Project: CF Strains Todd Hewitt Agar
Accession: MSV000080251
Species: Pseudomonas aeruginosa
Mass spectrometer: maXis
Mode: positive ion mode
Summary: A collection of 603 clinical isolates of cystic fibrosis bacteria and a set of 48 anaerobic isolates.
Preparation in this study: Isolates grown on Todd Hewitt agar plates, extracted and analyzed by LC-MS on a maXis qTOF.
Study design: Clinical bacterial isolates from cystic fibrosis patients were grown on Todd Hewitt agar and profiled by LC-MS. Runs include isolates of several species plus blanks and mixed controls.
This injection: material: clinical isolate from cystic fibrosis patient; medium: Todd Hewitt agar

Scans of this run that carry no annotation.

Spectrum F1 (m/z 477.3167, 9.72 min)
107.0516 / 17, 119.0857 / 18, 125.0641 / 15, 135.0472 / 15, 145.1075 / 15, 153.0554 / 36, 155.0724 / 16, 165.1244 / 18, 190.1258 / 19, 252.1244 / 20, 305.1709 / 20, 306.1780 / 15, 362.2294 / 15, 365.1906 / 30, 417.2999 / 25, 475.3001 / 22, 475.3698 / 22, 477.3168 / 100

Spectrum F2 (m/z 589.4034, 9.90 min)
106.9136 / 10, 117.1046 / 13, 144.1127 / 13, 184.8871 / 11, 197.1097 / 13, 199.1290 / 100, 200.1351 / 11, 207.1008 / 11, 283.2617 / 10, 286.1416 / 20, 332.2239 / 12, 399.2481 / 11, 413.2654 / 15, 415.2600 / 11, 421.3587 / 12, 544.3538 / 11, 587.3325 / 12, 589.3992 / 15

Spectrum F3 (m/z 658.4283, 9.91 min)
107.9688 / 19, 115.0741 / 17, 252.1196 / 16, 260.1687 / 16, 269.1852 / 17, 274.1442 / 39, 318.9205 / 19, 330.2953 / 17, 395.2012 / 17, 546.3015 / 19, 548.3344 / 17, 577.2195 / 19, 598.4023 / 26, 599.4328 / 20, 600.4330 / 19, 655.4682 / 19, 656.4597 / 29, 658.4306 / 100

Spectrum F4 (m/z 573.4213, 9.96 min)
169.0867 / 10, 177.0892 / 15, 184.8900 / 12, 219.1207 / 10, 239.0560 / 14, 247.1067 / 40, 248.0949 / 20, 266.1344 / 16, 288.1162 / 12, 331.2363 / 26, 332.2348 / 15, 359.2264 / 17, 360.2225 / 10, 407.6554 / 10, 459.3876 / 10, 461.3004 / 19, 465.2426 / 11, 573.4236 / 100

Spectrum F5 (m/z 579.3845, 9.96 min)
99.0416 / 11, 107.0823 / 11, 159.1180 / 10, 176.0669 / 11, 271.1259 / 9, 281.1598 / 12, 309.1205 / 10, 346.7828 / 10, 432.7920 / 10, 435.2603 / 10, 465.2442 / 14, 467.2654 / 10, 477.3269 / 10, 501.2996 / 11, 551.2591 / 10, 577.3698 / 32, 577.4464 / 14, 579.3837 / 100

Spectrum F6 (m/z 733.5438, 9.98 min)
141.1644 / 11, 145.0836 / 10, 157.1185 / 9, 170.9975 / 9, 184.0686 / 15, 186.1223 / 10, 233.1697 / 11, 244.1756 / 11, 349.1345 / 10, 365.1337 / 11, 388.2537 / 9, 401.0924 / 9, 449.3207 / 10, 591.5307 / 14, 676.4437 / 10, 682.9191 / 10, 729.6848 / 10, 733.5414 / 100

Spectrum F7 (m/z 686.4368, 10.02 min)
89.0627 / 29, 133.0876 / 31, 190.9125 / 29, 215.1631 / 40, 261.1740 / 29, 322.2065 / 28, 415.2510 / 34, 429.2810 / 33, 431.1117 / 30, 477.3164 / 36, 478.3107 / 54, 619.4048 / 31, 667.5258 / 56, 668.5411 / 29, 683.4318 / 100, 684.4548 / 31, 684.5595 / 67, 686.4343 / 86

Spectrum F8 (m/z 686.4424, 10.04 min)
117.0896 / 40, 120.0291 / 22, 131.0672 / 23, 177.1126 / 46, 185.1174 / 23, 186.1277 / 22, 190.8969 / 32, 215.1452 / 26, 227.1257 / 25, 257.1637 / 23, 339.1773 / 22, 359.2037 / 29, 394.2460 / 22, 465.3257 / 24, 545.3762 / 23, 638.3997 / 22, 683.4319 / 40, 686.4393 / 100

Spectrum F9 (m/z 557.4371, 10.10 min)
80.9489 / 4, 97.0633 / 4, 118.9727 / 3, 123.1172 / 4, 163.1072 / 3, 178.1197 / 4, 204.9894 / 3, 247.0569 / 3, 285.1118 / 3, 357.1432 / 4, 369.1513 / 3, 444.2522 / 4, 479.4922 / 3, 499.4230 / 4, 515.3301 / 3, 554.6293 / 3, 554.9009 / 4, 557.4376 / 100

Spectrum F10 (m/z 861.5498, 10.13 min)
149.0607 / 13, 415.1739 / 70, 416.1789 / 26, 471.2343 / 100, 472.2408 / 18, 527.2996 / 71, 528.3029 / 44, 563.2334 / 18, 564.2228 / 16, 581.2335 / 23, 582.2421 / 13, 619.2849 / 14, 637.2986 / 19, 638.3035 / 12, 675.3481 / 18, 693.3688 / 13, 731.4131 / 20, 861.5508 / 28

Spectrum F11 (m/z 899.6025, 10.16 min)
138.0591 / 7, 158.1217 / 8, 163.1075 / 7, 200.1122 / 6, 203.1240 / 7, 203.1514 / 6, 219.1724 / 49, 220.1776 / 19, 221.1893 / 7, 231.1640 / 8, 262.1801 / 6, 481.7811 / 8, 585.7770 / 10, 681.4244 / 19, 683.4291 / 7, 688.1653 / 7, 897.7969 / 8, 899.6007 / 100

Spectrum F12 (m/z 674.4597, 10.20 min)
175.1399 / 10, 204.0885 / 11, 207.1309 / 10, 254.2867 / 12, 291.2337 / 11, 293.1729 / 15, 294.1354 / 67, 295.1339 / 16, 312.1516 / 10, 326.2150 / 10, 335.2224 / 23, 391.2802 / 21, 414.4431 / 10, 421.2502 / 10, 443.5074 / 10, 484.9629 / 10, 533.3755 / 11, 674.4608 / 100

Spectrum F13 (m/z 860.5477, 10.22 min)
96.9186 / 6, 149.8171 / 9, 177.0868 / 7, 185.1200 / 7, 223.8807 / 8, 287.1870 / 7, 360.1741 / 7, 378.1888 / 9, 438.2899 / 8, 467.2014 / 8, 505.3677 / 7, 579.4048 / 7, 637.8370 / 6, 692.4532 / 7, 801.5276 / 11, 857.6024 / 7, 858.5332 / 13, 860.5468 / 100

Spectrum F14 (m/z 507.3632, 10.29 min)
97.1008 / 8, 141.0558 / 10, 162.9985 / 10, 176.0700 / 9, 186.0844 / 9, 191.1790 / 9, 232.0628 / 11, 243.1207 / 9, 254.2489 / 10, 259.0290 / 10, 282.2832 / 9, 371.1565 / 10, 389.1749 / 9, 393.2239 / 11, 395.2424 / 25, 450.2822 / 8, 505.3452 / 18, 507.3627 / 100

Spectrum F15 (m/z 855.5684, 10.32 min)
117.0918 / 28, 199.1741 / 18, 258.1593 / 18, 258.2104 / 16, 369.2118 / 16, 415.2238 / 35, 416.2502 / 17, 434.2331 / 23, 437.2832 / 15, 469.3395 / 16, 550.7887 / 18, 688.4657 / 23, 740.4855 / 21, 797.4595 / 17, 852.5242 / 29, 852.5627 / 16, 853.5800 / 18, 855.5773 / 100

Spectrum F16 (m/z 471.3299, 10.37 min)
116.0506 / 17, 157.0815 / 20, 158.1147 / 23, 160.1133 / 78, 177.0768 / 18, 204.8395 / 21, 221.0911 / 17, 222.1269 / 23, 231.0921 / 21, 273.1505 / 17, 288.2293 / 42, 316.2259 / 18, 343.1769 / 20, 362.2325 / 100, 402.8669 / 21, 424.0626 / 18, 469.3764 / 30, 471.3247 / 93

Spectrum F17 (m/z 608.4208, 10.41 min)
102.0697 / 34, 123.0402 / 20, 132.1069 / 34, 179.0310 / 22, 190.9397 / 22, 226.0793 / 19, 233.1904 / 21, 251.2085 / 23, 258.8624 / 20, 371.1637 / 23, 383.1546 / 19, 413.2703 / 21, 495.2872 / 72, 545.3807 / 19, 605.4056 / 30, 606.4026 / 66, 606.4507 / 47, 608.4172 / 100

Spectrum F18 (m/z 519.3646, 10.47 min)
121.1053 / 13, 191.1055 / 22, 207.1731 / 12, 220.9489 / 11, 244.9903 / 12, 294.2987 / 11, 375.2965 / 12, 378.2059 / 11, 407.2383 / 44, 408.2414 / 20, 408.3029 / 11, 409.2465 / 17, 463.2727 / 13, 504.4527 / 11, 516.3485 / 12, 517.3289 / 13, 517.4253 / 16, 519.3646 / 100

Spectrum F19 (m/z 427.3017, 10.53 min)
96.9224 / 14, 107.0824 / 12, 121.1006 / 13, 163.0032 / 12, 212.2333 / 13, 212.9696 / 14, 231.2090 / 12, 243.9360 / 11, 294.9122 / 11, 300.2929 / 11, 324.3252 / 17, 337.2027 / 12, 368.0447 / 12, 369.3004 / 13, 371.1603 / 21, 383.0763 / 12, 425.3677 / 13, 427.3048 / 100

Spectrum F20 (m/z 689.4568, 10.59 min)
177.1105 / 15, 235.1616 / 16, 264.1310 / 15, 295.1685 / 16, 309.1327 / 42, 309.2746 / 19, 314.1954 / 15, 356.0734 / 16, 495.4288 / 20, 551.5023 / 19, 578.3400 / 16, 645.3495 / 15, 686.4432 / 39, 686.5492 / 15, 686.8149 / 15, 687.4513 / 16, 687.5226 / 27, 689.4534 / 100

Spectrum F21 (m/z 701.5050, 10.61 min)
115.0761 / 12, 149.1605 / 7, 157.1195 / 15, 176.0641 / 9, 186.0024 / 7, 295.1919 / 7, 371.1650 / 8, 375.1857 / 7, 459.3247 / 10, 487.3211 / 9, 589.3696 / 18, 603.4078 / 7, 679.4407 / 7, 697.6139 / 8, 698.4550 / 7, 699.4611 / 11, 699.9744 / 8, 701.5045 / 100

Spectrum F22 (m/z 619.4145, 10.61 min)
157.1255 / 24, 185.0736 / 23, 204.9807 / 26, 205.1145 / 27, 231.9317 / 25, 237.1009 / 22, 241.0537 / 25, 430.0046 / 25, 507.2910 / 52, 508.2909 / 22, 539.4250 / 22, 559.5098 / 23, 578.9633 / 23, 583.8718 / 24, 603.3953 / 22, 616.4568 / 33, 617.4575 / 47, 619.4136 / 100

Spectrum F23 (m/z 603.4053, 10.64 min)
124.0873 / 18, 132.1051 / 18, 227.1011 / 16, 230.1430 / 19, 268.8392 / 18, 283.2684 / 18, 289.0355 / 16, 301.2337 / 21, 365.2161 / 23, 371.1503 / 18, 376.9878 / 18, 377.2503 / 18, 434.4641 / 18, 445.2664 / 18, 447.3285 / 24, 601.4148 / 16, 601.4697 / 42, 603.4039 / 100

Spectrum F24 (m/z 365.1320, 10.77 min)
97.0983 / 77, 119.0722 / 85, 161.0190 / 100, 162.0473 / 71, 184.1874 / 98, 184.8896 / 73, 199.9906 / 44, 240.1376 / 73, 243.0730 / 89, 246.8283 / 62, 296.0939 / 50, 305.1378 / 71, 335.0552 / 76, 351.1082 / 77, 363.3337 / 59

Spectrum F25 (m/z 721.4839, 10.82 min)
117.0918 / 12, 175.0952 / 15, 200.1236 / 16, 221.0787 / 14, 239.0892 / 26, 265.0690 / 13, 285.1056 / 14, 287.1838 / 12, 309.0372 / 14, 341.1634 / 14, 497.2782 / 24, 592.4937 / 16, 603.9049 / 15, 671.4166 / 13, 685.4362 / 25, 703.4438 / 15, 719.4809 / 51, 721.4894 / 100

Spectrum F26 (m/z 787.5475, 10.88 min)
132.1044 / 11, 136.8992 / 12, 175.1514 / 14, 237.0784 / 11, 258.3109 / 12, 276.8931 / 11, 285.1643 / 15, 291.2287 / 11, 343.1559 / 12, 428.0112 / 12, 489.3315 / 11, 592.3567 / 13, 705.5513 / 13, 710.1617 / 16, 728.5196 / 12, 740.0517 / 11, 785.5210 / 16, 787.5459 / 100

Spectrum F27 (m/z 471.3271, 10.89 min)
77.0269 / 14, 95.1010 / 10, 128.9482 / 13, 172.1140 / 26, 173.0698 / 11, 173.8736 / 11, 201.0718 / 12, 242.2898 / 12, 243.9388 / 12, 301.2647 / 10, 329.1700 / 17, 339.0921 / 11, 357.1388 / 15, 425.2441 / 9, 427.2963 / 13, 459.1613 / 9, 469.3808 / 22, 471.3280 / 100

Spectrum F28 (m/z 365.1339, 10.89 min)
72.0571 / 68, 109.0703 / 100, 183.1856 / 92, 193.1210 / 65, 205.1201 / 48, 287.1492 / 97, 288.7313 / 70, 293.1359 / 44, 321.1819 / 54, 324.3211 / 65, 335.9731 / 79, 349.3154 / 39, 363.1560 / 76, 363.2659 / 49

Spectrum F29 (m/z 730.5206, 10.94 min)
83.0461 / 10, 175.0346 / 11, 190.9040 / 10, 206.1383 / 10, 255.0860 / 25, 258.1016 / 9, 316.1435 / 10, 344.1523 / 10, 369.2167 / 9, 429.2899 / 13, 642.4188 / 10, 686.4388 / 15, 706.1102 / 9, 727.4610 / 20, 727.9743 / 26, 728.5018 / 39, 728.9945 / 10, 730.5196 / 100

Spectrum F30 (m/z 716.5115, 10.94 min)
111.0455 / 19, 115.0720 / 16, 173.1539 / 19, 215.1453 / 17, 222.1558 / 16, 226.9458 / 24, 312.1831 / 16, 320.1859 / 17, 335.2141 / 64, 391.2795 / 30, 463.3057 / 18, 546.9507 / 16, 577.5168 / 35, 604.3768 / 26, 677.0347 / 17, 713.4700 / 23, 713.9871 / 17, 716.5118 / 100

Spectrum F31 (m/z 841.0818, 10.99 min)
87.0433 / 70, 108.0826 / 34, 117.0912 / 48, 200.1212 / 100, 203.1281 / 70, 204.1300 / 41, 221.1411 / 37, 229.1428 / 77, 233.1743 / 35, 244.1665 / 38, 279.1768 / 39, 316.1909 / 36, 617.5049 / 55, 632.4046 / 38, 711.1019 / 36, 838.5986 / 52, 838.6460 / 40, 841.0731 / 40

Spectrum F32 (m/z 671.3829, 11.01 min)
145.0932 / 13, 147.1044 / 13, 160.0374 / 13, 232.8901 / 12, 245.1177 / 12, 281.1786 / 11, 283.2658 / 15, 312.3274 / 14, 382.8630 / 12, 397.2358 / 13, 469.3440 / 12, 496.3191 / 12, 574.3154 / 12, 585.4997 / 16, 611.3976 / 11, 628.3937 / 11, 669.5120 / 19, 671.3822 / 100

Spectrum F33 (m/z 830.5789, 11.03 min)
69.0784 / 12, 87.0465 / 11, 175.1401 / 12, 203.1274 / 15, 242.8447 / 12, 288.1724 / 14, 322.7245 / 12, 341.1947 / 13, 359.2010 / 13, 371.2413 / 12, 450.9412 / 12, 548.1293 / 11, 553.4202 / 12, 663.9827 / 11, 698.9465 / 12, 827.7438 / 13, 828.5727 / 22, 830.5786 / 100

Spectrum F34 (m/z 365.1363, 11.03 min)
130.1594 / 49, 146.9817 / 74, 150.0244 / 53, 156.1361 / 71, 158.9662 / 74, 162.0484 / 35, 162.9962 / 77, 183.1863 / 61, 184.1913 / 64, 203.9101 / 58, 205.8849 / 100, 211.1206 / 58, 233.0787 / 30, 240.9222 / 52, 312.3316 / 69, 349.3168 / 45, 363.2849 / 66

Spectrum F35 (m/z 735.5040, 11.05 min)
120.9743 / 10, 193.0877 / 19, 221.0829 / 10, 237.0737 / 15, 239.0902 / 57, 240.0947 / 10, 251.0909 / 10, 257.1047 / 17, 465.6870 / 10, 563.3458 / 16, 676.4573 / 12, 720.5541 / 10, 731.5280 / 14, 732.5289 / 11, 733.4899 / 48, 733.5469 / 26, 733.9891 / 14, 735.5019 / 100

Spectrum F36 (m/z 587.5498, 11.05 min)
80.9511 / 9, 163.1435 / 10, 175.1325 / 10, 176.0624 / 17, 181.9669 / 11, 199.1270 / 14, 216.9254 / 11, 225.2219 / 9, 273.2039 / 9, 285.8083 / 10, 287.1542 / 13, 313.1960 / 14, 319.0816 / 11, 395.1673 / 10, 506.3709 / 9, 545.3777 / 10, 585.5499 / 9, 587.5507 / 100

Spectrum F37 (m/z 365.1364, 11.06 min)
108.0353 / 67, 158.9633 / 81, 160.0303 / 79, 176.0281 / 66, 181.0483 / 98, 183.1864 / 98, 212.0894 / 83, 305.1607 / 69, 308.1021 / 66, 309.1394 / 78, 312.3369 / 79, 321.1766 / 100, 324.3265 / 69, 349.3137 / 97, 363.1543 / 66, 363.1998 / 78, 363.2263 / 95

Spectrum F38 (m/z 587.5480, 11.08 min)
133.0829 / 11, 162.0531 / 9, 168.8906 / 10, 199.1405 / 11, 210.0499 / 8, 247.1543 / 8, 256.2592 / 10, 313.1923 / 10, 380.2419 / 8, 389.2509 / 8, 527.4118 / 8, 584.3876 / 10, 584.4356 / 8, 584.5991 / 9, 585.0029 / 8, 585.4020 / 10, 585.4782 / 13, 587.5475 / 100

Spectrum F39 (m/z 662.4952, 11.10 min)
196.1504 / 13, 210.0560 / 10, 223.1054 / 10, 230.1560 / 10, 232.8995 / 14, 249.2005 / 10, 254.2966 / 11, 279.1194 / 11, 316.1902 / 10, 351.2218 / 18, 377.2094 / 10, 420.3120 / 13, 449.2749 / 11, 457.2952 / 10, 550.3754 / 24, 625.4579 / 10, 660.5494 / 16, 662.4988 / 100

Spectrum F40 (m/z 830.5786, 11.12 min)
90.9792 / 5, 137.0548 / 5, 138.0667 / 9, 158.9660 / 6, 166.1254 / 5, 200.1258 / 6, 271.2715 / 5, 295.1205 / 11, 316.1486 / 5, 319.2135 / 5, 352.1675 / 7, 353.1739 / 6, 506.3045 / 5, 533.9258 / 6, 661.5171 / 6, 770.5527 / 9, 828.5643 / 22, 830.5754 / 100

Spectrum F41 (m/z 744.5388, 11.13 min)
139.0777 / 9, 177.1167 / 12, 186.1203 / 9, 200.1243 / 12, 204.0581 / 9, 245.0813 / 9, 258.8380 / 8, 262.1394 / 8, 288.1425 / 8, 313.2005 / 8, 314.9903 / 9, 443.8443 / 10, 477.2993 / 8, 632.4281 / 20, 684.4903 / 9, 709.4561 / 9, 742.5240 / 16, 744.5394 / 100

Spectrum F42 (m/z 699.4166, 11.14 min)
117.0902 / 6, 157.1017 / 7, 175.1328 / 7, 196.8671 / 7, 211.0950 / 6, 229.1504 / 7, 304.9805 / 6, 371.2381 / 6, 397.0195 / 7, 421.0393 / 6, 438.3249 / 6, 449.3182 / 6, 485.0744 / 7, 487.3318 / 8, 510.3203 / 6, 561.0746 / 6, 565.5805 / 7, 699.4178 / 100

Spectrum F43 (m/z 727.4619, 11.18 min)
125.1300 / 40, 157.1002 / 46, 200.1169 / 71, 215.1589 / 40, 222.1459 / 37, 258.1580 / 42, 294.1334 / 100, 295.1309 / 35, 424.2577 / 40, 454.7917 / 40, 536.9891 / 42, 575.7329 / 37, 600.4382 / 36, 686.4353 / 64, 693.0255 / 36, 706.8151 / 39, 724.9896 / 61, 727.4560 / 92

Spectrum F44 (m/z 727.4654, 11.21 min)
115.0717 / 37, 157.1217 / 35, 223.8830 / 40, 261.1739 / 40, 294.1323 / 46, 367.2740 / 46, 467.2172 / 34, 504.0533 / 35, 512.3647 / 35, 666.5291 / 42, 669.5329 / 38, 685.0898 / 35, 685.4312 / 96, 686.4286 / 43, 725.3175 / 35, 725.4815 / 38, 725.5307 / 44, 727.4604 / 100

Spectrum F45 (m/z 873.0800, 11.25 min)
87.0420 / 46, 88.0506 / 26, 117.0928 / 27, 157.1261 / 29, 175.1374 / 31, 186.1197 / 53, 200.1242 / 35, 201.1233 / 25, 203.1291 / 41, 226.9491 / 27, 229.1405 / 27, 293.7090 / 28, 331.7283 / 36, 533.3270 / 27, 726.1185 / 28, 869.6077 / 34, 870.0914 / 45, 873.0802 / 100

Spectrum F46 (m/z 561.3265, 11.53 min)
132.9937 / 17, 158.9682 / 17, 162.0534 / 25, 207.1419 / 20, 216.9517 / 17, 224.9861 / 19, 293.6822 / 16, 399.2360 / 17, 432.9757 / 16, 445.3357 / 17, 449.2924 / 22, 451.3041 / 16, 515.3170 / 57, 516.3276 / 17, 559.3824 / 88, 559.4484 / 33, 559.5164 / 83, 561.3253 / 100

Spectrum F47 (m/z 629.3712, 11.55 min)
229.0168 / 8, 281.0015 / 8, 298.9681 / 9, 307.1072 / 9, 339.1513 / 10, 357.1484 / 11, 369.1936 / 9, 377.2276 / 10, 416.2537 / 8, 449.2863 / 9, 497.3730 / 10, 523.8970 / 8, 598.3964 / 8, 609.1475 / 10, 623.3599 / 8, 626.4292 / 8, 626.5454 / 14, 629.3709 / 100

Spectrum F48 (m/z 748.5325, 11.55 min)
182.0728 / 11, 193.1213 / 10, 212.0596 / 11, 228.0850 / 11, 391.2711 / 10, 397.2827 / 10, 467.1924 / 12, 554.4041 / 16, 577.3820 / 12, 666.5205 / 24, 688.5128 / 36, 689.5176 / 24, 690.5144 / 14, 702.3925 / 11, 744.5339 / 18, 745.5323 / 13, 746.5449 / 14, 748.5297 / 100

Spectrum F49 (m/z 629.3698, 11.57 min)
177.1205 / 12, 226.9510 / 8, 283.2646 / 9, 284.9534 / 9, 287.1556 / 11, 320.1705 / 10, 356.9619 / 9, 405.2178 / 9, 447.2857 / 9, 447.3152 / 11, 463.1052 / 9, 479.4607 / 10, 583.3282 / 8, 584.9907 / 8, 591.2821 / 8, 626.3943 / 10, 627.5740 / 12, 629.3705 / 100

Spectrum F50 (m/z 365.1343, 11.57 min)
72.0840 / 57, 80.9612 / 46, 93.0666 / 75, 101.0576 / 69, 124.1115 / 63, 129.0722 / 59, 145.1045 / 66, 158.9622 / 55, 162.0448 / 62, 182.0649 / 60, 183.1852 / 45, 183.2040 / 44, 231.1117 / 72, 274.8433 / 52, 324.3243 / 49, 324.3530 / 47, 334.0988 / 51, 365.1320 / 100

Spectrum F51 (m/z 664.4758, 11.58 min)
87.0494 / 39, 203.1232 / 44, 206.1347 / 28, 226.9540 / 45, 243.9323 / 25, 288.1975 / 27, 338.6855 / 25, 464.5651 / 27, 503.4327 / 33, 510.5554 / 38, 538.5796 / 25, 551.3418 / 34, 552.3343 / 25, 661.4633 / 93, 661.6446 / 32, 662.4655 / 97, 662.5687 / 28, 664.4794 / 100

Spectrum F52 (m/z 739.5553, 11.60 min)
130.1558 / 23, 302.2043 / 17, 347.7051 / 14, 394.2453 / 15, 399.0755 / 14, 439.2068 / 15, 447.4633 / 14, 467.1964 / 19, 495.2602 / 18, 551.3284 / 18, 575.4242 / 100, 576.4309 / 43, 577.4460 / 16, 683.4839 / 17, 735.2733 / 19, 736.4763 / 31, 737.4874 / 19, 739.5511 / 45

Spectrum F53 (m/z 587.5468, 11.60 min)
132.9848 / 11, 184.8792 / 13, 216.9153 / 11, 226.9485 / 20, 233.1749 / 12, 284.2900 / 10, 371.8375 / 12, 380.2336 / 16, 381.2458 / 14, 385.2152 / 10, 401.3224 / 15, 498.3707 / 12, 540.3914 / 11, 543.3020 / 11, 543.5244 / 11, 585.3931 / 11, 585.5142 / 12, 587.5451 / 100

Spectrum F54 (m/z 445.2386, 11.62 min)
107.9661 / 19, 141.0885 / 14, 176.0699 / 30, 255.0635 / 13, 284.9507 / 12, 311.1895 / 16, 321.1929 / 13, 355.1396 / 11, 357.1955 / 15, 397.2786 / 12, 398.9048 / 11, 399.2344 / 36, 399.3019 / 11, 442.3520 / 13, 443.2011 / 11, 443.3354 / 22, 443.4125 / 10, 445.2346 / 100

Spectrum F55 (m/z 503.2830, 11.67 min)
80.9492 / 15, 102.1303 / 14, 104.0113 / 14, 107.9734 / 14, 175.9623 / 14, 179.1090 / 12, 206.9019 / 12, 216.9268 / 12, 252.8714 / 11, 255.7924 / 14, 259.1097 / 12, 371.1541 / 19, 448.4755 / 12, 457.2110 / 11, 457.2759 / 30, 459.3900 / 15, 500.4452 / 14, 503.2852 / 100

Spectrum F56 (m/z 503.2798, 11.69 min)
107.9684 / 12, 132.9791 / 13, 147.0772 / 10, 162.0473 / 14, 166.0984 / 16, 176.0691 / 12, 206.8917 / 10, 341.1815 / 11, 353.2383 / 13, 371.1477 / 14, 399.2277 / 15, 452.7891 / 11, 457.2769 / 38, 476.5659 / 13, 501.3289 / 33, 501.3858 / 19, 501.4581 / 20, 503.2780 / 100

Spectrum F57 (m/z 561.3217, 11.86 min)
132.9908 / 19, 157.1230 / 18, 233.0866 / 19, 252.9722 / 17, 280.9844 / 19, 310.3081 / 29, 316.1429 / 17, 357.1651 / 18, 457.3825 / 20, 513.3840 / 18, 514.2717 / 22, 515.3214 / 28, 516.3069 / 26, 559.3787 / 99, 559.4625 / 24, 559.5160 / 64, 559.6147 / 18, 561.3247 / 100

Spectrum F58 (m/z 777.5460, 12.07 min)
145.0881 / 19, 172.0334 / 17, 177.1104 / 17, 221.1345 / 20, 237.0705 / 17, 249.0733 / 15, 267.0869 / 15, 285.0938 / 69, 387.1412 / 15, 392.3058 / 17, 401.0799 / 19, 436.3269 / 18, 554.2690 / 18, 664.4116 / 17, 695.0389 / 16, 695.4426 / 18, 775.5266 / 53, 777.5571 / 100

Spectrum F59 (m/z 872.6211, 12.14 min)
190.9038 / 13, 200.1176 / 12, 227.9530 / 15, 233.7582 / 12, 243.2834 / 15, 287.2036 / 12, 289.1035 / 12, 307.1142 / 12, 324.8983 / 13, 352.8881 / 24, 362.1572 / 13, 362.9294 / 12, 391.9359 / 12, 512.8669 / 14, 599.5105 / 14, 603.7477 / 12, 870.5917 / 22, 872.6239 / 100

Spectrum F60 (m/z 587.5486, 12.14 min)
162.0537 / 12, 173.1172 / 15, 228.8934 / 15, 291.1961 / 17, 300.2860 / 14, 311.1196 / 13, 327.1956 / 13, 337.9734 / 13, 402.2192 / 16, 442.9838 / 16, 448.9745 / 14, 457.7404 / 14, 470.1533 / 12, 495.3312 / 15, 575.4442 / 13, 585.4474 / 19, 585.5203 / 16, 587.5468 / 100
